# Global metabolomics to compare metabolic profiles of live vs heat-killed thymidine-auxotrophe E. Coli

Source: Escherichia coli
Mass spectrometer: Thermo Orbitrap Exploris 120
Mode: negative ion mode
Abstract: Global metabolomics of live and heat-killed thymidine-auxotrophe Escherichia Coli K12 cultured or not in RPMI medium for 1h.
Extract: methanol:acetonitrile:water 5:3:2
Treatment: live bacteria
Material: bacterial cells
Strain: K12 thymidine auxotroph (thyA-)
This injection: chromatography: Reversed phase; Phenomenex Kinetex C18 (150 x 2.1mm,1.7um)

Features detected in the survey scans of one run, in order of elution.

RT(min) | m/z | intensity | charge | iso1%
0.03 | 162.893 | 3.4e5 | - | -
0.03 | 161.894 | 1.4e5 | - | -
0.05 | 158.893 | 1.3e5 | - | -
0.05 | 161.894 | 1.3e5 | - | -
0.08 | 126.965 | 5.7e5 | - | -
0.09 | 162.893 | 3.2e5 | - | -
0.11 | 141.017 | 4.3e5 | - | -
0.11 | 161.894 | 1.4e5 | - | -
0.11 | 158.893 | 1.2e5 | - | -
0.11 | 147.959 | 8.9e4 | - | -
0.12 | 126.965 | 5.8e5 | - | -
0.13 | 159.894 | 2.3e5 | - | -
0.14 | 158.893 | 1.2e5 | - | -
0.14 | 162.893 | 3.5e5 | - | -
0.15 | 161.894 | 1.2e5 | - | -
0.16 | 117.929 | 1.7e5 | - | -
0.16 | 161.894 | 1.3e5 | - | -
0.17 | 141.017 | 4.1e5 | - | -
0.17 | 235.974 | 5.8e5 | - | -
0.17 | 162.893 | 3.2e5 | - | -
0.17 | 93.021 | 1.2e5 | - | -
0.17 | 147.959 | 9.2e4 | - | -
0.18 | 160.893 | 2.0e5 | - | -
0.18 | 80.002 | 9.7e4 | - | -
0.18 | 75.009 | 1.3e5 | - | -
0.19 | 87.009 | 8.9e4 | - | -
0.19 | 136.892 | 2.4e5 | - | -
0.20 | 98.025 | 9.2e4 | - | -
0.20 | 162.893 | 3.2e5 | - | -
0.20 | 93.021 | 1.2e5 | - | -
0.20 | 158.893 | 1.2e5 | - | -
0.21 | 141.017 | 4.2e5 | - | -
0.21 | 118.016 | 5.8e4 | - | -
0.22 | 98.025 | 8.7e4 | - | -
0.23 | 136.892 | 1.7e5 | - | -
0.24 | 87.009 | 8.5e4 | - | -
0.24 | 162.893 | 3.4e5 | - | -
0.24 | 158.893 | 1.2e5 | - | -
0.24 | 176.970 | 8.3e4 | - | -
0.25 | 126.965 | 5.8e5 | - | -
0.25 | 159.894 | 2.0e5 | - | -
0.25 | 93.021 | 1.2e5 | - | -
0.25 | 80.002 | 9.9e4 | - | -
0.26 | 235.974 | 6.1e5 | - | -
0.26 | 118.016 | 5.5e4 | - | -
0.26 | 161.894 | 1.3e5 | - | -
0.26 | 98.025 | 9.8e4 | - | -
0.27 | 134.895 | 4.2e5 | - | -
0.28 | 126.965 | 5.6e5 | - | -
0.28 | 141.017 | 4.1e5 | - | -
0.28 | 162.893 | 3.2e5 | - | -
0.28 | 75.009 | 1.3e5 | - | -
0.29 | 160.893 | 2.0e5 | - | -
0.29 | 93.021 | 1.4e5 | - | -
0.30 | 235.974 | 5.9e5 | - | -
0.31 | 126.965 | 5.6e5 | - | -
0.31 | 136.892 | 2.2e5 | - | -
0.31 | 160.893 | 1.9e5 | - | -
0.33 | 160.893 | 2.1e5 | - | -
0.33 | 235.974 | 6.3e5 | - | -
0.33 | 141.017 | 4.1e5 | - | -
0.33 | 159.894 | 2.0e5 | - | -
0.33 | 93.021 | 1.4e5 | - | -
0.37 | 126.965 | 5.7e5 | - | -
0.37 | 162.893 | 2.9e5 | - | -
0.37 | 120.032 | 3.2e5 | - | -
0.38 | 141.017 | 3.9e5 | - | -
0.38 | 159.894 | 1.7e5 | - | -
0.39 | 112.986 | 2.6e5 | 1 | 3
0.39 | 158.893 | 1.2e5 | - | -
0.39 | 235.974 | 6.4e5 | - | -
0.40 | 126.965 | 5.8e5 | - | -
0.40 | 121.030 | 7.4e4 | 1 | 14
0.41 | 93.021 | 1.3e5 | - | -
0.41 | 159.894 | 1.9e5 | - | -
0.41 | 161.894 | 1.2e5 | - | -
0.42 | 162.893 | 3.0e5 | - | -
0.43 | 126.965 | 5.5e5 | - | -
0.44 | 136.892 | 2.0e5 | - | -
0.44 | 117.929 | 1.7e5 | - | -
0.45 | 126.965 | 5.8e5 | - | -
0.45 | 161.894 | 1.1e5 | - | -
0.46 | 141.017 | 3.9e5 | - | -
0.48 | 235.974 | 6.9e5 | - | -
0.48 | 94.981 | 8.5e4 | - | -
0.48 | 162.893 | 2.9e5 | - | -
0.49 | 177.968 | 3.7e5 | - | -
0.49 | 160.893 | 2.1e5 | - | -
0.49 | 165.837 | 9.0e4 | - | -
0.49 | 163.840 | 8.6e4 | - | -
0.49 | 634.614 | 5.9e4 | 2 | 113
0.49 | 235.974 | 7.1e5 | - | -
0.49 | 524.626 | 5.7e5 | 2 | 39
0.49 | 606.655 | 3.5e5 | 2 | 43
0.49 | 560.145 | 3.0e5 | 2 | 43
0.49 | 66.185 | 2.6e5 | - | -
0.49 | 75.009 | 1.7e5 | - | -
0.49 | 624.123 | 1.6e5 | 2 | 65
0.49 | 719.500 | 1.4e5 | 3 | 80
0.49 | 66.241 | 1.1e5 | - | -
